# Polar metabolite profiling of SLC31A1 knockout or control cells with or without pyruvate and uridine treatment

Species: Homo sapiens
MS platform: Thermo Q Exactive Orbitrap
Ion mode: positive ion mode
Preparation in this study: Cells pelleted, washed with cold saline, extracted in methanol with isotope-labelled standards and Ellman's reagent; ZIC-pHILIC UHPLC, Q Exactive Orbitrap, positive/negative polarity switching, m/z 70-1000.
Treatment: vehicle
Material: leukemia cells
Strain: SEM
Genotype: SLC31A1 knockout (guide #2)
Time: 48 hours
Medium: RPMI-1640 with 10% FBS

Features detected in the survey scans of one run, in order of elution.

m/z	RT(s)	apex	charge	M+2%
173.038	290	3.0e4	-	-
91.054	290	3.0e4	-	-
121.084	291	1.3e5	-	-
131.049	291	3.8e4	-	-
166.079	291	3.8e4	-	-
178.118	291	3.2e4	-	-
222.032	293	3.4e4	-	-
142.050	296	1.4e5	-	-
413.959	296	6.1e4	-	-
144.175	296	3.0e4	-	-
273.119	296	3.0e4	-	-
240.087	297	6.0e4	-	-
132.102	300	2.9e5	-	-
89.995	300	2.0e5	-	-
413.967	300	1.4e5	-	-
413.782	300	8.5e4	-	-
103.500	300	7.3e4	-	-
90.219	300	3.9e4	-	-
350.985	303	3.4e4	-	-
379.971	304	1.1e5	-	-
169.973	304	6.3e4	-	-
184.097	304	5.7e4	-	-
415.972	304	3.8e4	-	-
112.022	304	3.7e4	-	-
414.978	306	4.7e4	-	-
214.032	306	4.7e4	-	-
396.978	307	7.9e4	-	-
245.095	307	4.6e4	-	-
94.045	307	3.3e4	-	-
414.034	309	2.4e5	-	-
413.775	309	7.6e4	-	-
380.963	309	7.0e4	-	-
179.064	309	3.0e4	-	-
288.071	310	3.5e4	-	-
270.061	313	3.1e4	-	-
215.066	315	3.8e5	1	-
454.054	315	3.3e5	-	-
247.092	315	2.4e5	-	-
304.065	315	1.7e5	-	-
198.087	315	1.7e5	-	-
309.126	315	1.3e5	-	-
286.055	315	1.1e5	-	-
301.102	315	7.7e4	-	-
345.086	315	7.5e4	-	-
209.059	315	6.9e4	-	-
398.975	315	6.8e4	-	-
215.139	315	5.6e4	-	-
251.102	315	4.9e4	-	-
338.034	315	3.8e4	-	-
329.061	315	3.6e4	-	-
197.056	315	3.4e4	-	-
394.014	315	3.1e4	-	-
271.038	316	1.8e5	-	-
285.071	316	1.7e5	-	-
146.081	316	1.4e5	-	-
242.066	316	1.4e5	-	-
403.004	316	1.1e5	-	-
176.092	316	1.1e5	-	-
157.061	316	9.7e4	-	-
144.102	316	7.8e4	-	-
166.050	316	6.4e4	-	-
124.022	316	6.3e4	-	-
226.132	316	6.2e4	-	-
259.044	316	6.0e4	-	-
355.064	316	5.5e4	-	-
178.050	316	5.2e4	-	-
108.044	316	4.8e4	-	-
387.102	316	4.4e4	-	-
156.029	316	4.4e4	-	-
369.091	316	3.9e4	-	-
241.082	316	3.6e4	-	-
620.059	316	3.3e4	-	-
146.980	318	1.7e5	-	-
287.087	318	1.6e5	-	-
245.076	318	1.1e5	-	-
385.087	318	3.9e4	-	-
371.314	318	3.4e4	-	-
482.404	318	3.1e4	-	-
206.102	319	2.4e5	-	-
697.015	319	2.4e5	1	22
337.030	319	2.2e5	-	-
173.128	319	1.5e5	-	-
230.066	319	1.3e5	-	-
164.055	319	1.1e5	-	-
413.081	319	9.6e4	-	-
528.074	319	8.0e4	-	-
493.119	319	7.3e4	-	-
169.061	319	6.6e4	-	-
940.001	319	5.7e4	-	-
140.107	319	5.4e4	-	-
274.092	319	5.4e4	-	-
526.022	319	5.3e4	-	-
395.070	319	3.8e4	-	-
317.097	319	3.5e4	-	-
229.043	319	3.5e4	-	-
159.121	319	3.4e4	-	-
225.087	319	3.0e4	-	-
216.098	321	1.1e5	-	-
197.045	321	6.6e4	-	-
212.055	321	5.8e4	-	-
200.055	321	5.8e4	-	-
319.019	321	4.9e4	-	-
403.097	321	4.4e4	-	-
506.113	321	4.4e4	-	-
133.108	321	4.2e4	-	-
227.212	321	4.1e4	-	-
103.955	321	3.9e4	-	-
384.085	321	3.8e4	-	-
227.066	321	3.3e4	-	-
227.139	321	3.2e4	-	-
431.035	321	3.0e4	-	-
163.071	322	2.1e5	-	-
359.107	322	1.3e5	-	-
132.096	322	9.7e4	-	-
261.060	322	6.4e4	-	-
139.113	322	6.2e4	-	-
287.123	322	4.8e4	-	-
132.109	322	4.5e4	-	-
198.076	322	4.4e4	-	-
351.081	322	4.1e4	-	-
141.123	322	4.1e4	-	-
703.569	322	4.0e4	-	-
136.112	322	4.0e4	-	-
315.070	322	3.8e4	-	-
269.077	322	3.8e4	-	-
170.045	322	3.6e4	-	-
762.586	322	3.4e4	-	-
86.060	324	3.0e5	-	-
366.074	324	1.9e5	-	-
215.055	324	1.7e5	-	-
209.092	324	1.6e5	-	-
323.086	324	9.4e4	-	-
288.107	324	8.5e4	-	-
174.057	324	6.1e4	-	-
91.107	324	5.7e4	-	-
375.091	324	5.4e4	-	-
266.011	324	4.9e4	-	-
198.055	324	4.3e4	-	-
136.076	324	4.3e4	-	-
402.095	324	4.3e4	-	-
274.103	324	4.1e4	-	-
111.092	324	3.9e4	-	-
258.061	324	3.6e4	-	-
230.027	324	3.1e4	-	-
138.116	325	3.2e5	-	-
127.061	325	3.1e5	-	-
459.069	325	1.5e5	-	-
413.994	325	1.4e5	-	-
256.093	325	1.3e5	-	-
491.982	325	1.3e5	-	-
290.087	325	6.4e4	-	-
257.071	325	4.2e4	-	-
140.126	325	4.1e4	-	-
136.087	325	3.8e4	-	-
146.060	325	3.6e4	-	-
251.047	325	3.2e4	-	-
362.079	327	1.7e5	-	-
158.045	327	1.4e5	-	-
316.101	327	1.1e5	-	-
180.146	327	9.2e4	-	-
285.108	327	8.9e4	-	-
132.106	327	8.5e4	-	-
156.085	327	4.1e4	-	-
146.045	327	3.7e4	-	-
361.123	328	1.9e5	-	-
277.091	328	5.2e4	-	-
132.142	328	5.0e4	-	-
313.143	328	4.7e4	-	-
190.082	328	4.5e4	-	-
134.109	328	4.5e4	-	-
145.061	328	4.1e4	-	-
438.377	328	3.3e4	-	-
158.118	330	3.6e5	-	-
182.067	330	6.9e4	-	-
185.045	330	4.3e4	-	-
140.034	330	4.3e4	-	-
284.124	330	3.7e4	-	-
256.082	330	3.6e4	-	-
746.601	330	3.1e4	-	-
460.073	330	3.1e4	-	-
164.067	331	4.8e4	-	-
367.004	331	4.2e4	-	-
182.190	331	4.2e4	-	-
482.404	331	3.0e4	-	-
130.086	333	1.2e5	-	-
300.064	333	7.9e4	-	-
289.072	333	7.6e4	-	-
367.077	333	3.9e4	-	-
157.049	334	5.3e4	-	-
445.108	334	4.7e4	-	-
681.476	334	4.3e4	-	-
813.679	334	4.1e4	-	-
175.090	334	4.1e4	-	-
154.044	334	4.0e4	-	-
189.051	334	4.0e4	-	-
185.085	334	3.8e4	-	-
237.170	334	3.7e4	-	-
362.126	334	3.2e4	-	-
217.118	335	1.3e5	-	-
106.086	335	1.2e5	-	-
